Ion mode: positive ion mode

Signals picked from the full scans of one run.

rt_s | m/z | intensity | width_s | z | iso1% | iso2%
3 | 186.959 | 3.1e1 | 3 | - | - | -
10 | 112.955 | 1.5e1 | 8 | - | - | -
11 | 118.945 | 1.5e1 | 7 | - | - | -
13 | 186.957 | 3.2e1 | 16 | - | - | -
13 | 117.941 | 2.2e1 | 4 | - | - | -
14 | 130.968 | 4.9e1 | 8 | - | - | -
15 | 143.958 | 2.5e1 | 13 | - | - | -
16 | 113.964 | 5.4e1 | 38 | - | - | -
16 | 135.944 | 2.5e1 | 2 | - | - | -
19 | 143.953 | 1.7e1 | 5 | - | - | -
21 | 158.962 | 7.8e1 | 26 | - | - | -
26 | 117.933 | 2.3e1 | 7 | - | - | -
28 | 186.962 | 2.6e1 | 4 | - | - | -
30 | 186.952 | 2.3e1 | 6 | - | - | -
30 | 143.953 | 1.6e1 | 3 | - | - | -
31 | 130.967 | 4.9e1 | 21 | - | - | -
34 | 118.943 | 1.5e1 | 6 | - | - | -
35 | 117.936 | 2.9e1 | 6 | - | - | -
36 | 117.932 | 2.0e1 | 4 | - | - | -
37 | 145.931 | 2.4e1 | 6 | - | - | -
38 | 143.957 | 2.1e1 | 4 | - | - | -
38 | 135.945 | 1.5e1 | 3 | - | - | -
39 | 143.960 | 2.5e1 | 2 | - | - | -
40 | 112.111 | 1.8e1 | 3 | - | - | -
41 | 129.139 | 2.3e1 | 2 | - | - | -
42 | 133.002 | 4.2e1 | 4 | - | - | -
42 | 105.004 | 4.4e1 | 4 | - | - | -
42 | 868.836 | 4.3e1 | 4 | - | - | -
42 | 115.990 | 4.2e1 | 4 | - | - | -
43 | 700.809 | 8.2e1 | 4 | - | - | -
43 | 555.860 | 8.1e1 | 4 | - | - | -
43 | 296.944 | 7.8e1 | 4 | - | - | -
43 | 702.793 | 6.9e1 | 2 | - | - | -
43 | 528.881 | 6.7e1 | 3 | - | - | -
43 | 450.903 | 6.2e1 | 3 | - | - | -
43 | 582.890 | 5.8e1 | 3 | - | - | -
43 | 110.310 | 5.6e1 | 3 | - | - | -
43 | 451.902 | 5.5e1 | 3 | - | - | -
43 | 645.854 | 5.3e1 | 3 | - | - | -
43 | 100.025 | 5.1e1 | 4 | - | - | -
43 | 583.894 | 4.5e1 | 4 | - | - | -
43 | 728.849 | 3.4e1 | 2 | - | - | -
43 | 726.863 | 3.3e1 | 3 | - | - | -
43 | 530.852 | 3.2e1 | 4 | - | - | -
43 | 265.930 | 3.1e1 | 4 | - | - | -
43 | 356.936 | 1.8e1 | 3 | - | - | -
43 | 600.820 | 1.7e1 | 3 | - | - | -
43 | 611.887 | 8.4e1 | 3 | - | - | -
43 | 441.878 | 7.9e1 | 4 | - | - | -
43 | 411.927 | 7.5e1 | 3 | - | - | -
43 | 701.797 | 6.6e1 | 4 | - | - | -
43 | 452.902 | 6.4e1 | 3 | - | - | -
43 | 614.878 | 6.4e1 | 3 | - | - | -
43 | 256.938 | 5.3e1 | 4 | - | - | -
43 | 529.870 | 5.3e1 | 4 | - | - | -
43 | 870.839 | 5.0e1 | 2 | - | - | -
43 | 785.820 | 4.8e1 | 2 | - | - | -
43 | 116.987 | 4.5e1 | 3 | - | - | -
43 | 244.872 | 4.1e1 | 4 | - | - | -
43 | 682.821 | 4.1e1 | 3 | - | - | -
43 | 123.040 | 3.9e1 | 4 | - | - | -
43 | 675.815 | 3.2e1 | 3 | - | - | -
43 | 153.035 | 3.0e1 | 3 | - | - | -
43 | 149.958 | 2.8e1 | 5 | - | - | -
43 | 336.917 | 2.7e1 | 4 | - | - | -
43 | 813.828 | 2.6e1 | 2 | - | - | -
43 | 678.835 | 2.5e1 | 2 | - | - | -
43 | 470.925 | 2.3e1 | 5 | - | - | -
43 | 843.814 | 2.2e1 | 4 | - | - | -
44 | 610.887 | 8.2e1 | 3 | - | - | -
44 | 613.878 | 7.4e1 | 3 | - | - | -
44 | 141.963 | 7.3e1 | 4 | - | - | -
44 | 756.841 | 5.5e1 | 4 | - | - | -
44 | 222.907 | 4.3e1 | 3 | - | - | -
44 | 117.944 | 3.6e1 | 4 | - | - | -
44 | 840.830 | 2.4e1 | 3 | - | - | -
44 | 227.997 | 2.4e1 | 4 | - | - | -
44 | 218.984 | 2.3e1 | 3 | - | - | -
44 | 883.795 | 1.8e1 | 4 | - | - | -
44 | 263.934 | 5.5e1 | 4 | - | - | -
45 | 902.766 | 1.9e1 | 3 | - | - | -
51 | 120.066 | 6.6e1 | 3 | - | - | -
52 | 149.064 | 6.4e1 | 4 | - | - | -
52 | 131.052 | 6.0e1 | 4 | - | - | -
52 | 118.085 | 4.9e1 | 3 | - | - | -
53 | 159.051 | 6.8e1 | 3 | - | - | -
54 | 294.068 | 8.4e1 | 3 | - | - | -
56 | 525.156 | 8.0e1 | 2 | - | - | -
56 | 134.050 | 6.7e1 | 4 | - | - | -
56 | 265.020 | 6.7e1 | 7 | - | - | -
56 | 112.052 | 5.3e1 | 2 | - | - | -
56 | 885.251 | 5.0e1 | 2 | - | - | -
56 | 109.030 | 4.1e1 | 2 | - | - | -
56 | 120.068 | 2.8e1 | 3 | - | - | -
56 | 189.040 | 2.3e1 | 9 | - | - | -
56 | 696.221 | 6.6e1 | 3 | 2 | 65 | -
56 | 322.086 | 6.2e1 | 2 | - | - | -
56 | 152.058 | 5.7e1 | 2 | - | - | -
56 | 462.191 | 4.7e1 | 5 | - | - | -
56 | 448.169 | 4.1e1 | 3 | - | - | -
56 | 428.044 | 3.1e1 | 4 | - | - | -
57 | 381.551 | 7.6e1 | 3 | - | - | -
57 | 396.037 | 5.0e1 | 11 | - | - | -
57 | 475.179 | 4.7e1 | 3 | - | - | -
57 | 674.155 | 3.4e1 | 3 | - | - | -
57 | 805.187 | 5.5e1 | 5 | - | - | -
58 | 1201.233 | 5.5e1 | 3 | - | - | -
58 | 457.011 | 2.5e1 | 5 | - | - | -
58 | 553.059 | 3.0e1 | 3 | - | - | -
59 | 519.011 | 3.4e1 | 7 | - | - | -
59 | 463.076 | 3.2e1 | 5 | - | - | -
59 | 499.114 | 3.9e1 | 9 | - | - | -
59 | 219.021 | 3.7e1 | 3 | - | - | -
59 | 174.889 | 2.9e1 | 8 | - | - | -
59 | 509.030 | 2.7e1 | 5 | - | - | -
59 | 241.158 | 2.0e1 | 5 | - | - | -
60 | 652.946 | 1.5e1 | 3 | - | - | -
61 | 244.991 | 3.7e1 | 7 | - | - | -
61 | 607.071 | 3.6e1 | 4 | - | - | -
61 | 495.027 | 2.9e1 | 4 | - | - | -
62 | 102.054 | 2.3e1 | 15 | - | - | -
62 | 169.012 | 4.2e1 | 7 | - | - | -
63 | 460.197 | 2.5e1 | 3 | - | - | -
63 | 243.991 | 2.3e1 | 4 | - | - | -
63 | 775.126 | 1.6e1 | 4 | - | - | -
63 | 147.076 | 5.7e1 | 14 | - | - | -
63 | 384.079 | 3.8e1 | 5 | - | - | -
63 | 585.099 | 2.0e1 | 6 | - | - | -
64 | 275.993 | 4.6e1 | 6 | - | - | -
64 | 184.073 | 2.8e1 | 7 | - | - | -
64 | 486.042 | 1.9e1 | 4 | - | - | -
64 | 874.064 | 1.9e1 | 4 | - | - | -
64 | 448.165 | 1.5e1 | 3 | - | - | -
65 | 335.069 | 2.9e1 | 5 | - | - | -
66 | 261.045 | 3.6e1 | 4 | - | - | -
66 | 113.966 | 1.8e1 | 3 | - | - | -
66 | 189.037 | 1.8e1 | 3 | - | - | -
67 | 157.013 | 3.1e1 | 4 | - | - | -
67 | 210.941 | 2.1e1 | 5 | - | - | -
67 | 362.993 | 1.9e1 | 5 | - | - | -
67 | 184.078 | 1.7e1 | 6 | - | - | -
68 | 322.966 | 1.5e1 | 4 | - | - | -
70 | 396.036 | 2.8e1 | 5 | - | - | -
70 | 265.017 | 2.6e1 | 2 | - | - | -
70 | 113.964 | 1.5e1 | 4 | - | - | -
70 | 531.061 | 1.5e1 | 4 | - | - | -
70 | 205.951 | 2.4e1 | 3 | - | - | -
70 | 305.996 | 1.5e1 | 4 | - | - | -
71 | 157.015 | 4.0e1 | 4 | - | - | -
71 | 490.177 | 1.7e1 | 4 | - | - | -
72 | 139.041 | 2.4e1 | 7 | - | - | -
72 | 261.049 | 2.0e1 | 5 | - | - | -
74 | 325.042 | 6.3e1 | 4 | - | - | -
74 | 363.001 | 5.0e1 | 7 | - | - | -
74 | 130.051 | 4.9e1 | 6 | - | - | -
74 | 157.010 | 2.5e1 | 4 | - | - | -
74 | 325.050 | 6.2e1 | 4 | - | - | -
74 | 158.963 | 2.2e1 | 4 | - | - | -
74 | 113.965 | 2.1e1 | 3 | - | - | -
75 | 397.042 | 1.5e1 | 8 | - | - | -
76 | 141.959 | 2.8e1 | 6 | - | - | -
76 | 115.043 | 2.2e1 | 5 | - | - | -
77 | 365.103 | 5.8e1 | 5 | - | - | -
77 | 129.017 | 2.4e1 | 3 | - | - | -
78 | 514.130 | 6.7e1 | 3 | - | - | -
78 | 174.075 | 2.3e1 | 3 | - | - | -
79 | 145.962 | 2.4e1 | 4 | - | - | -
79 | 101.024 | 2.0e1 | 4 | - | - | -
79 | 145.047 | 1.6e1 | 3 | - | - | -
80 | 136.061 | 8.0e1 | 4 | - | - | -
80 | 152.057 | 6.5e1 | 5 | - | - | -
80 | 130.086 | 6.1e1 | 2 | - | - | -
80 | 308.089 | 4.9e1 | 4 | - | - | -
80 | 189.040 | 2.8e1 | 8 | - | - | -
80 | 147.082 | 2.7e1 | 6 | - | - | -
80 | 744.089 | 1.5e1 | 5 | - | - | -
80 | 133.051 | 3.6e1 | 5 | - | - | -
81 | 124.038 | 3.1e1 | 4 | - | - | -
81 | 307.076 | 1.6e1 | 4 | - | - | -
81 | 382.086 | 3.2e1 | 8 | - | - | -
82 | 113.964 | 2.1e1 | 7 | - | - | -
82 | 127.040 | 1.8e1 | 6 | - | - | -
82 | 130.966 | 1.5e1 | 10 | - | - | -
83 | 393.988 | 3.5e1 | 3 | - | - | -
83 | 141.962 | 3.0e1 | 10 | - | - | -
83 | 589.062 | 2.6e1 | 5 | - | - | -
83 | 147.026 | 1.8e1 | 6 | - | - | -
84 | 438.979 | 2.9e1 | 4 | - | - | -
84 | 435.954 | 2.1e1 | 4 | - | - | -
85 | 104.054 | 5.3e1 | 5 | - | - | -
85 | 419.969 | 3.6e1 | 3 | - | - | -
85 | 102.056 | 1.5e1 | 2 | - | - | -
86 | 419.960 | 4.1e1 | 5 | - | - | -
87 | 452.983 | 2.4e1 | 7 | - | - | -
88 | 243.998 | 2.1e1 | 4 | - | - | -
88 | 320.147 | 2.0e1 | 5 | - | - | -
89 | 335.947 | 3.2e1 | 4 | - | - | -
89 | 588.081 | 1.6e1 | 6 | - | - | -
89 | 426.017 | 1.5e1 | 6 | - | - | -
89 | 141.017 | 5.1e1 | 6 | - | - | -
90 | 589.078 | 2.3e1 | 5 | - | - | -
90 | 227.018 | 6.4e1 | 8 | - | - | -
90 | 113.023 | 6.1e1 | 7 | - | - | -
90 | 125.024 | 5.7e1 | 4 | - | - | -
90 | 222.059 | 5.7e1 | 5 | - | - | -
90 | 405.987 | 4.4e1 | 6 | - | - | -
90 | 243.990 | 2.6e1 | 3 | - | - | -
90 | 187.028 | 2.3e1 | 4 | - | - | -
90 | 247.131 | 2.2e1 | 4 | - | - | -
91 | 449.971 | 6.7e1 | 7 | - | - | -
91 | 143.035 | 5.5e1 | 8 | - | - | -
91 | 450.980 | 5.0e1 | 3 | - | - | -
91 | 123.008 | 2.0e1 | 7 | - | - | -
91 | 133.060 | 1.6e1 | 4 | - | - | -
91 | 307.076 | 1.5e1 | 3 | - | - | -
92 | 147.031 | 4.5e1 | 7 | - | - | -
93 | 157.014 | 7.2e1 | 8 | - | - | -
93 | 230.988 | 6.7e1 | 7 | - | - | -
93 | 439.993 | 4.5e1 | 6 | - | - | -
93 | 147.079 | 1.5e1 | 5 | - | - | -
93 | 111.009 | 7.8e1 | 7 | 1 | 13 | -
93 | 230.992 | 6.9e1 | 14 | - | - | -
93 | 215.019 | 6.4e1 | 7 | - | - | -
93 | 440.985 | 5.7e1 | 7 | - | - | -
93 | 175.027 | 4.4e1 | 5 | - | - | -
93 | 409.020 | 3.5e1 | 6 | - | - | -
93 | 189.122 | 2.9e1 | 5 | - | - | -
93 | 187.104 | 1.8e1 | 3 | - | - | -
94 | 215.014 | 6.2e1 | 6 | - | - | -
95 | 229.156 | 5.4e1 | 6 | - | - | -
95 | 287.972 | 2.5e1 | 5 | - | - | -
95 | 451.991 | 2.1e1 | 2 | - | - | -
96 | 130.967 | 2.2e1 | 7 | - | - | -
96 | 263.008 | 1.7e1 | 6 | - | - | -
97 | 104.108 | 2.5e1 | 3 | - | - | -
97 | 143.960 | 1.7e1 | 4 | - | - | -
98 | 187.107 | 1.8e1 | 3 | - | - | -
99 | 158.964 | 4.4e1 | 3 | - | - | -
100 | 228.968 | 3.9e1 | 8 | - | - | -
100 | 141.959 | 4.3e1 | 9 | - | - | -
100 | 673.178 | 4.2e1 | 6 | - | - | -
102 | 346.125 | 2.2e1 | 5 | - | - | -
102 | 348.066 | 5.3e1 | 8 | - | - | -
102 | 277.027 | 1.8e1 | 5 | - | - | -
103 | 143.034 | 1.9e1 | 12 | - | - | -
105 | 130.966 | 2.8e1 | 5 | - | - | -
105 | 158.960 | 4.7e1 | 14 | - | - | -
105 | 246.136 | 1.7e1 | 3 | - | - | -
105 | 129.015 | 1.6e1 | 5 | - | - | -
106 | 121.064 | 5.0e1 | 4 | - | - | -
106 | 160.107 | 2.2e1 | 3 | - | - | -
107 | 124.048 | 5.5e1 | 6 | - | - | -
107 | 166.061 | 8.1e1 | 7 | - | - | -
107 | 121.068 | 5.5e1 | 3 | - | - | -
107 | 104.109 | 1.5e1 | 6 | - | - | -
108 | 556.133 | 2.1e1 | 4 | - | - | -
108 | 290.560 | 2.0e1 | 6 | - | - | -
108 | 278.572 | 1.9e1 | 4 | - | - | -
108 | 385.092 | 7.0e1 | 4 | - | - | -
108 | 190.069 | 2.3e1 | 4 | - | - | -
109 | 696.088 | 5.6e1 | 4 | 1 | 71 | 13
109 | 635.221 | 3.4e1 | 5 | - | - | -
109 | 230.159 | 1.6e1 | 3 | - | - | -
109 | 128.953 | 3.0e1 | 12 | - | - | -
109 | 148.060 | 2.1e1 | 9 | - | - | -
110 | 816.273 | 4.3e1 | 5 | - | - | -
110 | 139.000 | 1.6e1 | 4 | - | - | -
111 | 130.967 | 2.6e1 | 5 | - | - | -
111 | 524.191 | 2.8e1 | 3 | - | - | -
112 | 205.120 | 3.1e1 | 3 | - | - | -
112 | 275.019 | 3.8e1 | 5 | - | - | -
112 | 124.048 | 1.5e1 | 3 | - | - | -
113 | 666.068 | 7.9e1 | 3 | - | - | -
113 | 289.979 | 6.4e1 | 4 | - | - | -
113 | 538.126 | 5.8e1 | 5 | - | - | -
113 | 119.049 | 4.7e1 | 4 | - | - | -
113 | 189.957 | 3.4e1 | 5 | - | - | -
113 | 152.058 | 6.8e1 | 4 | - | - | -
113 | 275.563 | 4.1e1 | 4 | - | - | -
113 | 159.032 | 2.7e1 | 4 | - | - | -
113 | 450.202 | 1.8e1 | 3 | - | - | -
114 | 241.155 | 8.0e1 | 7 | - | - | -
114 | 205.034 | 6.3e1 | 11 | - | - | -
115 | 170.046 | 5.2e1 | 5 | - | - | -
115 | 159.029 | 3.6e1 | 5 | - | - | -
116 | 233.147 | 4.3e1 | 4 | - | - | -
116 | 169.013 | 6.3e1 | 5 | - | - | -
117 | 252.074 | 3.2e1 | 3 | - | - | -
118 | 137.065 | 4.5e1 | 3 | - | - | -
119 | 121.066 | 1.9e1 | 4 | - | - | -
119 | 247.132 | 3.3e1 | 4 | - | - | -
120 | 219.136 | 5.8e1 | 3 | - | - | -
120 | 130.969 | 2.5e1 | 9 | - | - | -
120 | 390.197 | 1.6e1 | 4 | - | - | -
120 | 241.155 | 6.0e1 | 4 | - | - | -
120 | 649.213 | 2.0e1 | 5 | - | - | -
120 | 206.106 | 1.6e1 | 3 | - | - | -
121 | 116.072 | 4.1e1 | 7 | - | - | -
121 | 780.297 | 3.0e1 | 4 | - | - | -
121 | 153.076 | 1.6e1 | 3 | - | - | -
122 | 116.069 | 4.6e1 | 5 | - | - | -
122 | 288.204 | 3.8e1 | 2 | - | - | -
125 | 239.102 | 3.0e1 | 3 | - | - | -
126 | 261.144 | 5.5e1 | 3 | - | - | -
126 | 130.965 | 4.1e1 | 10 | - | - | -
127 | 246.146 | 4.6e1 | 3 | - | - | -
130 | 128.953 | 3.4e1 | 16 | - | - | -
130 | 384.016 | 2.3e1 | 3 | - | - | -
130 | 478.111 | 4.9e1 | 5 | - | - | -
131 | 145.050 | 1.6e1 | 5 | - | - | -
131 | 203.084 | 3.6e1 | 3 | - | - | -
132 | 221.086 | 3.1e1 | 4 | - | - | -
132 | 481.105 | 5.7e1 | 5 | - | - | -
132 | 166.085 | 1.5e1 | 7 | - | - | -
133 | 113.964 | 5.3e1 | 26 | - | - | -
133 | 117.935 | 1.5e1 | 6 | - | - | -
136 | 160.078 | 6.4e1 | 3 | - | - | -
136 | 351.104 | 4.5e1 | 2 | - | - | -
136 | 206.106 | 2.9e1 | 2 | - | - | -
136 | 151.094 | 2.6e1 | 2 | - | - | -
136 | 203.136 | 7.8e1 | 3 | - | - | -
136 | 335.131 | 6.3e1 | 3 | - | - | -
137 | 209.045 | 2.6e1 | 2 | - | - | -
137 | 538.131 | 8.1e1 | 5 | - | - | -
138 | 356.012 | 2.1e1 | 5 | - | - | -
138 | 141.050 | 1.4e1 | 4 | - | - | -
139 | 388.218 | 6.0e1 | 3 | - | - | -
139 | 128.950 | 3.9e1 | 6 | - | - | -
139 | 141.056 | 1.5e1 | 6 | - | - | -
140 | 186.959 | 2.3e1 | 5 | - | - | -
141 | 286.138 | 4.7e1 | 4 | - | - | -
141 | 128.954 | 4.4e1 | 11 | - | - | -
142 | 314.180 | 3.1e1 | 4 | - | - | -
142 | 112.961 | 1.5e1 | 2 | - | - | -
142 | 203.055 | 1.5e1 | 9 | - | - | -
144 | 217.154 | 7.9e1 | 3 | - | - | -
144 | 130.967 | 5.4e1 | 18 | - | - | -
144 | 459.205 | 2.5e1 | 5 | - | - | -
145 | 535.124 | 4.2e1 | 3 | - | - | -
145 | 321.090 | 3.5e1 | 3 | - | - | -
145 | 121.085 | 2.4e1 | 4 | - | - | -
145 | 111.021 | 1.6e1 | 6 | - | - | -
147 | 141.959 | 4.5e1 | 36 | - | - | -
147 | 138.058 | 1.9e1 | 3 | - | - | -
148 | 158.962 | 8.3e1 | 29 | - | - | -
150 | 452.173 | 2.1e1 | 3 | - | - | -
150 | 320.178 | 1.6e1 | 2 | - | - | -
151 | 189.958 | 3.8e1 | 4 | - | - | -
151 | 171.023 | 2.0e1 | 4 | - | - | -
151 | 376.173 | 1.7e1 | 3 | - | - | -
151 | 161.956 | 1.5e1 | 3 | - | - | -
152 | 107.048 | 2.4e1 | 5 | - | - | -
153 | 103.056 | 3.2e1 | 4 | - | - | -
153 | 120.347 | 1.7e1 | 2 | - | - | -
153 | 434.161 | 4.2e1 | 4 | - | - | -
153 | 338.101 | 3.1e1 | 6 | - | - | -
155 | 137.061 | 6.3e1 | 3 | - | - | -
155 | 111.022 | 2.2e1 | 5 | - | - | -
156 | 344.086 | 4.1e1 | 3 | - | - | -
156 | 745.372 | 3.9e1 | 6 | 1 | 51 | -
158 | 317.177 | 2.5e1 | 5 | - | - | -
159 | 203.138 | 8.1e1 | 2 | - | - | -
159 | 370.000 | 7.6e1 | 3 | - | - | -
159 | 308.087 | 2.2e1 | 4 | - | - | -
159 | 117.106 | 1.6e1 | 2 | - | - | -
160 | 171.069 | 3.5e1 | 4 | - | - | -
160 | 120.076 | 2.0e1 | 5 | - | - | -
161 | 111.018 | 1.6e1 | 6 | - | - | -
162 | 242.102 | 7.8e1 | 4 | - | - | -
162 | 221.121 | 8.3e1 | 3 | - | - | -
162 | 202.106 | 7.1e1 | 3 | - | - | -
162 | 308.093 | 4.4e1 | 7 | - | - | -
163 | 404.151 | 7.9e1 | 6 | - | - | -
163 | 130.966 | 4.5e1 | 11 | - | - | -
163 | 173.128 | 4.8e1 | 2 | - | - | -
164 | 290.171 | 3.5e1 | 2 | - | - | -
164 | 201.122 | 2.7e1 | 4 | - | - | -
165 | 279.139 | 6.8e1 | 3 | - | - | -
165 | 186.957 | 2.8e1 | 14 | - | - | -
166 | 158.083 | 3.1e1 | 7 | - | - | -
167 | 243.138 | 3.7e1 | 2 | - | - | -
167 | 274.173 | 3.3e1 | 3 | - | - | -
167 | 159.030 | 5.2e1 | 9 | - | - | -
169 | 128.950 | 3.5e1 | 5 | - | - | -
169 | 113.964 | 5.9e1 | 54 | - | - | -
171 | 132.102 | 4.6e1 | 3 | - | - | -
172 | 130.969 | 4.4e1 | 6 | - | - | -
174 | 235.144 | 7.1e1 | 3 | - | - | -
174 | 363.163 | 2.8e1 | 4 | - | - | -
174 | 213.160 | 2.0e1 | 4 | - | - | -
174 | 347.198 | 1.9e1 | 4 | - | - | -
175 | 179.127 | 1.6e1 | 2 | - | - | -
176 | 335.110 | 5.3e1 | 3 | - | - | -
176 | 128.954 | 4.8e1 | 7 | - | - | -
176 | 470.143 | 1.6e1 | 4 | - | - | -
176 | 243.133 | 7.2e1 | 4 | - | - | -
176 | 135.101 | 6.5e1 | 3 | - | - | -
176 | 314.184 | 4.6e1 | 3 | - | - | -
177 | 168.066 | 3.7e1 | 2 | - | - | -
177 | 111.020 | 2.6e1 | 12 | - | - | -
